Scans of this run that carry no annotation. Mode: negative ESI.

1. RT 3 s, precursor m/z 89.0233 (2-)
54.126 8
71.013 26
77.941 9
78.003 10
81.505 12
81.510 9
85.247 10
85.253 14
87.008 24
89.023 999

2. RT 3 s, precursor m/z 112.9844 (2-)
68.995 999
112.985 110

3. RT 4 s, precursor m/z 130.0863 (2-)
70.695 7
75.140 7
78.380 9
85.735 7
89.774 6
96.228 7
98.261 6
107.881 7
130.086 999
133.438 6

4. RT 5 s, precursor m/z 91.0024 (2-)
59.013 425
74.990 999
77.889 66
81.201 55
85.095 70
85.108 55
86.364 75
88.928 61
93.000 721
107.880 70

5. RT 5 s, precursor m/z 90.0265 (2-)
58.937 44
65.573 31
77.737 28
77.943 34
79.142 30
84.899 37
84.973 40
86.365 36
90.027 999
93.177 31

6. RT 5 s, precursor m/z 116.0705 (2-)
70.691 13
77.746 16
77.771 12
77.776 15
93.124 12
103.084 13
107.872 13
109.765 12
116.071 999
133.565 19

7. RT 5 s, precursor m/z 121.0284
58.935 10
69.014 10
71.012 13
77.941 10
92.025 12
93.033 13
93.939 10
94.018 11
108.020 16
121.029 999

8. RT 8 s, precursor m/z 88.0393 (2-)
71.012 5
78.598 5
82.128 6
86.363 6
88.039 999

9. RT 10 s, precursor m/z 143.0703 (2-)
97.065 32
125.060 33
133.720 5
141.055 6
143.071 999

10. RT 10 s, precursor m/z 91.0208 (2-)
59.013 158
59.966 109
74.990 999
75.961 44
91.021 183
93.000 681

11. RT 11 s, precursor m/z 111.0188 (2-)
81.029 24
81.084 23
84.765 25
88.665 26
92.985 25
93.034 27
97.624 23
97.650 27
111.019 999
121.782 28

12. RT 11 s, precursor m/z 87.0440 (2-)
64.412 30
70.693 47
71.743 34
71.888 25
74.808 28
81.632 27
87.044 999
89.807 24
93.685 25
96.221 29

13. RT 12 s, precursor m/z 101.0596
56.995 198
57.033 26
60.992 128
68.946 24
71.012 28
73.028 96
77.944 32
81.875 23
93.926 22
101.060 999

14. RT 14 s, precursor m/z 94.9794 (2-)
76.969 999
94.980 420

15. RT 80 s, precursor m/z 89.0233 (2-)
58.931 9
71.013 33
77.258 11
80.729 10
80.928 11
84.438 10
87.008 14
89.023 999
96.214 11
107.868 12

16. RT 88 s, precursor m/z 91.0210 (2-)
59.966 108
74.990 999
75.961 47
91.021 165
93.000 629

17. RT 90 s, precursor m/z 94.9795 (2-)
76.969 999
94.980 425

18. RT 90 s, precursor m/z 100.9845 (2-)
56.995 999
60.992 535
64.414 45
70.694 56
70.888 42
73.980 48
77.181 52
77.747 44
80.644 51
86.362 66

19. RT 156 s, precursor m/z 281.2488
281.249 999

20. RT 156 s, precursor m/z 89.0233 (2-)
71.012 19
75.638 12
76.289 12
77.940 12
83.382 11
86.360 14
87.008 16
89.023 999
96.223 16
107.877 18

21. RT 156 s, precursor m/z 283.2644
283.264 999

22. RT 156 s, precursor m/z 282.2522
282.252 999

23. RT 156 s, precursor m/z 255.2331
255.233 999

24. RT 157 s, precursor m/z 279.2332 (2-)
279.233 999
279.735 25

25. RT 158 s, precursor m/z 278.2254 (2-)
87.776 5
107.877 5
278.226 999

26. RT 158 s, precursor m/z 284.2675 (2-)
284.268 999

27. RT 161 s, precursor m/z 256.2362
256.237 999

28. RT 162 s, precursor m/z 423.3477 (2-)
59.013 248
255.234 32
277.253 24
335.333 22
363.327 372
381.338 999
423.349 842

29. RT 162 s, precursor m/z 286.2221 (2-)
58.933 7
86.359 5
96.221 5
221.151 5
223.131 15
277.214 19
286.220 999
293.210 7
300.378 8

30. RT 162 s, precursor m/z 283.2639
283.264 999

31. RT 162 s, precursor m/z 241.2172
241.218 999

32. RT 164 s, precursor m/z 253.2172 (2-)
253.218 999

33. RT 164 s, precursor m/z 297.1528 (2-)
59.013 16
79.956 35
119.049 74
170.004 12
183.012 430
197.027 22
297.154 999

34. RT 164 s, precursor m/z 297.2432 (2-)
59.013 26
79.956 43
119.049 91
170.004 14
183.012 501
197.027 24
297.244 999

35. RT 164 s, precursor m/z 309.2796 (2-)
96.959 5
309.281 999

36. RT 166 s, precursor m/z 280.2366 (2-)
280.237 999

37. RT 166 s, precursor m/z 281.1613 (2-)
281.249 999

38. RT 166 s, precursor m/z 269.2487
269.214 110
269.249 999

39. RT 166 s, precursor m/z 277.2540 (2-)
57.034 266
69.034 18
123.080 9
155.143 8
169.159 135
183.175 68
205.196 9
261.223 9
277.254 999

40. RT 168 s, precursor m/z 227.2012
227.202 999

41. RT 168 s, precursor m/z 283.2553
283.264 999

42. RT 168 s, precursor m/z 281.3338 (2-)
281.249 999

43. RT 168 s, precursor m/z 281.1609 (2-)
281.249 999

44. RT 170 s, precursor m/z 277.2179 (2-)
57.034 810
69.033 62
109.064 21
123.081 34
155.143 27
169.159 453
183.175 238
205.195 31
261.224 44
277.217 999

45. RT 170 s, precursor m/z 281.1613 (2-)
281.249 999

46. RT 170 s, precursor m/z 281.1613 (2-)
281.249 999

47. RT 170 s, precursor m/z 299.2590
299.260 999

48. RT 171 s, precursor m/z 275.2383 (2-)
57.034 572
83.049 15
97.065 19
167.144 37
205.196 13
275.238 999

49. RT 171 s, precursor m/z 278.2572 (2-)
57.034 223
58.037 39
69.034 19
155.143 6
169.159 63
170.163 84
183.175 27
184.179 41
262.226 12
278.257 999

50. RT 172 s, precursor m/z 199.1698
199.170 999

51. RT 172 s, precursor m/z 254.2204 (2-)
254.191 73
254.221 999
254.690 8

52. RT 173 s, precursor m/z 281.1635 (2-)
281.249 999

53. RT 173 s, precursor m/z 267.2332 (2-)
79.956 11
95.951 27
96.959 72
249.225 7
267.233 999

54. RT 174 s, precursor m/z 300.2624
300.263 999

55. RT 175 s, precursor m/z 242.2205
242.221 999

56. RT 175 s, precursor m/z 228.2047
228.205 999

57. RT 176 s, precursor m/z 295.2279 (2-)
59.013 8
79.956 9
96.959 7
171.102 36
195.139 47
209.027 11
277.218 105
277.253 11
295.227 999

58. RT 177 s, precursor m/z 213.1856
213.186 999

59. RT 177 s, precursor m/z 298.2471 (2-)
59.013 12
79.956 14
119.049 15
120.052 13
183.012 74
184.015 77
254.249 16
268.264 15
296.260 107
298.246 999

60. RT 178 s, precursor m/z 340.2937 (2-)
59.013 84
73.028 363
74.032 62
85.029 68
119.049 55
183.012 227
184.015 183
304.273 130
322.285 55
340.293 999

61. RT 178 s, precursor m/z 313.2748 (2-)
59.013 181
73.028 586
185.007 214
237.223 157
253.254 165
265.254 115
277.254 454
295.226 112
295.264 106
313.275 999

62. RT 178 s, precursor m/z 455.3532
96.959 6
227.202 8
455.354 999

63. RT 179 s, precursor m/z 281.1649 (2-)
281.249 999

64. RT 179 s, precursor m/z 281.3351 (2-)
281.249 999

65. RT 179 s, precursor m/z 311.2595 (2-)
59.013 34
73.028 117
79.956 77
119.049 184
183.012 999
197.028 66
267.198 29
275.238 45
293.213 33
311.259 160

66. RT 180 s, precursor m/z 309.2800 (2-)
57.033 7
96.959 19
113.096 10
121.101 6
139.112 16
209.154 14
249.223 14
291.197 19
291.234 12
309.280 999

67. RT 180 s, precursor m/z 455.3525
211.097 6
227.202 6
455.354 999

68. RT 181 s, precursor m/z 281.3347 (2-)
281.249 999

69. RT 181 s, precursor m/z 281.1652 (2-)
281.249 999

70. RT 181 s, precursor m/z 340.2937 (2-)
59.013 105
73.028 339
74.032 58
85.028 62
183.012 157
184.015 137
278.257 62
304.274 136
322.284 62
340.293 999

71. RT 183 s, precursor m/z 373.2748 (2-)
373.275 999

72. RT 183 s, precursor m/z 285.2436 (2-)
59.013 121
73.028 767
85.028 41
209.191 165
223.206 129
237.223 134
249.223 500
265.218 114
267.233 129
285.243 999

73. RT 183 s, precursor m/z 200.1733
79.956 7
96.959 21
200.174 999

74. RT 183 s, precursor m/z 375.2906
375.291 999

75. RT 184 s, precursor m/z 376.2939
376.295 999

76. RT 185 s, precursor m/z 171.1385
171.104 23
171.139 999

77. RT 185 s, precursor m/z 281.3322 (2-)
281.249 999

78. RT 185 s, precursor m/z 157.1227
157.123 999

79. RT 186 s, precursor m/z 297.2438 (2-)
59.013 16
107.049 70
119.049 43
121.065 16
165.055 22
183.012 103
185.118 25
189.055 20
253.124 74
297.244 999

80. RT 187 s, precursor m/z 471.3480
453.340 7
471.349 999

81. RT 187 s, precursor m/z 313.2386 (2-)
59.013 59
73.028 205
237.223 54
251.238 130
253.254 61
265.255 41
277.254 139
295.227 126
295.264 27
313.238 999

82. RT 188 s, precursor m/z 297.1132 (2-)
106.041 22
107.049 113
119.049 67
121.029 28
121.065 23
165.055 36
183.012 90
189.055 49
253.124 123
297.115 999

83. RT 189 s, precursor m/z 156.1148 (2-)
70.691 22
71.013 119
77.105 23
84.062 23
88.019 24
127.075 84
133.581 28
141.091 38
156.115 999
169.123 115

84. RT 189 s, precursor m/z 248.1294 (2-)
91.054 52
100.076 117
112.076 93
116.071 67
130.087 674
147.045 157
164.071 707
167.974 26
248.129 999

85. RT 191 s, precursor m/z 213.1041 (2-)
79.956 455
86.355 23
95.951 893
96.216 24
96.959 999
107.867 27
141.103 23
213.105 751
219.069 117
233.086 106

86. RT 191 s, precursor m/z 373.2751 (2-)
373.275 999

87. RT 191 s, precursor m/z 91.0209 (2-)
59.013 26
59.966 115
74.990 999
75.961 40
91.021 192
93.000 669

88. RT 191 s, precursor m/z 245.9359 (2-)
57.975 44
134.006 158
165.979 999
245.936 43

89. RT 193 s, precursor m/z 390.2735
390.274 999

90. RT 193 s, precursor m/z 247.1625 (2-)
59.013 7
83.783 5
96.959 13
115.039 6
211.134 16
238.158 18
247.163 999

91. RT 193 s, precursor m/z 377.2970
59.013 31
275.237 9
300.376 11
377.298 999

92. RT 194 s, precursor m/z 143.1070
58.930 8
74.073 9
77.033 10
77.078 12
77.936 23
107.865 13
132.995 21
143.107 999

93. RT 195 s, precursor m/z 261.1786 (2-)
59.013 7
70.693 7
77.781 6
96.959 9
121.781 7
183.102 6
225.150 7
252.173 23
261.179 999
300.327 28

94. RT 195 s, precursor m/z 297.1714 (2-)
59.013 20
107.049 12
120.081 10
124.076 51
134.097 105
234.629 20
247.182 15
259.182 133
291.172 116
297.172 999

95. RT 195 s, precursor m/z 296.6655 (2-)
59.013 190
107.049 267
120.081 236
124.076 951
134.097 748
234.123 191
253.123 205
259.182 999
291.172 819
296.666 656

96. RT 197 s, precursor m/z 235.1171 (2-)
79.956 67
86.060 9
96.959 102
136.990 10
147.044 9
148.048 16
164.071 23
165.075 54
220.146 26
235.118 999

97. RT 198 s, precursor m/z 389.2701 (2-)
389.271 999

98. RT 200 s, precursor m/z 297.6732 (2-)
59.013 21
124.076 39
134.097 75
135.100 27
235.131 17
259.182 70
260.185 66
291.172 61
292.175 57
297.674 999

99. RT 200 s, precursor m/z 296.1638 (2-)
120.081 238
124.076 999
134.097 107
233.622 235
245.166 86
257.166 181
259.182 127
289.156 83
291.172 180
296.164 859

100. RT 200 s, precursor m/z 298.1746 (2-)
124.076 31
134.097 62
135.100 32
259.182 42
260.185 53
261.188 26
291.172 32
292.175 46
293.179 29
298.175 999

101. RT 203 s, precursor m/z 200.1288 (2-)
93.034 94
94.037 78
116.071 94
130.087 999
156.139 74
200.129 861

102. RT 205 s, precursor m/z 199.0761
93.034 771
95.049 16
199.076 999

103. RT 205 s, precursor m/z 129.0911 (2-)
73.499 6
76.727 7
77.940 6
80.075 7
80.216 6
83.831 6
83.862 7
87.817 7
129.091 999
138.566 8

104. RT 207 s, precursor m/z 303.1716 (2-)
59.013 44
109.052 24
124.076 192
134.097 999
166.087 91
178.087 448
259.182 38
303.172 184

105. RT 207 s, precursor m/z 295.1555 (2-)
120.081 288
123.068 225
124.076 750
232.615 208
253.171 288
255.151 232
257.166 243
287.140 104
289.156 157
295.156 999

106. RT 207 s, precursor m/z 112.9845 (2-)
68.995 999
112.985 65

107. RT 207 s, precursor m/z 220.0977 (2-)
72.044 140
84.044 164
88.040 29
91.054 101
102.055 19
147.044 257
150.039 16
164.071 797
220.098 999

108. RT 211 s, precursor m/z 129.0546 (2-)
76.743 23
76.779 23
80.228 23
83.917 25
83.922 24
86.356 24
87.813 23
96.217 22
101.545 21
129.055 999

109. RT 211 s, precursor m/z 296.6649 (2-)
120.081 166
124.076 792
125.079 177
134.097 428
259.182 492
291.172 436
296.665 999
342.159 312
343.163 434
468.248 333

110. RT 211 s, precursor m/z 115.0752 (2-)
68.995 237
115.076 999

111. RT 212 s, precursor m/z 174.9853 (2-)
68.995 645
112.985 999

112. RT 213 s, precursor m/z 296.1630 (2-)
120.081 188
124.076 760
134.097 98
233.622 143
245.167 98
257.165 185
259.182 170
289.154 97
291.173 175
296.164 999

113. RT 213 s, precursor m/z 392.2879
344.268 6
392.290 999

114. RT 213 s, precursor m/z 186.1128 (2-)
116.071 342
130.086 959
142.123 104
186.113 999

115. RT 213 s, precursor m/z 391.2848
343.265 7
391.286 999

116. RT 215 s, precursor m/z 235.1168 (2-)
79.956 15
95.951 8
96.959 157
220.146 8
235.118 999
329.144 18
373.277 9

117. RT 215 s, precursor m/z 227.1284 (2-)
59.013 191
68.995 445
98.000 42
112.985 800
183.139 344
209.118 46
227.129 999

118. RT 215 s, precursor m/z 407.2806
407.281 999

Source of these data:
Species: Homo sapiens
MS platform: Thermo Q Exactive HF hybrid Orbitrap
Material: feces
Clinical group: peanut allergic
This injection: chromatography: HILIC; SeQuant ZIC-pHILIC (150 x 2.1 mm,5um); allergic infant: Allergic 8 yrs
Data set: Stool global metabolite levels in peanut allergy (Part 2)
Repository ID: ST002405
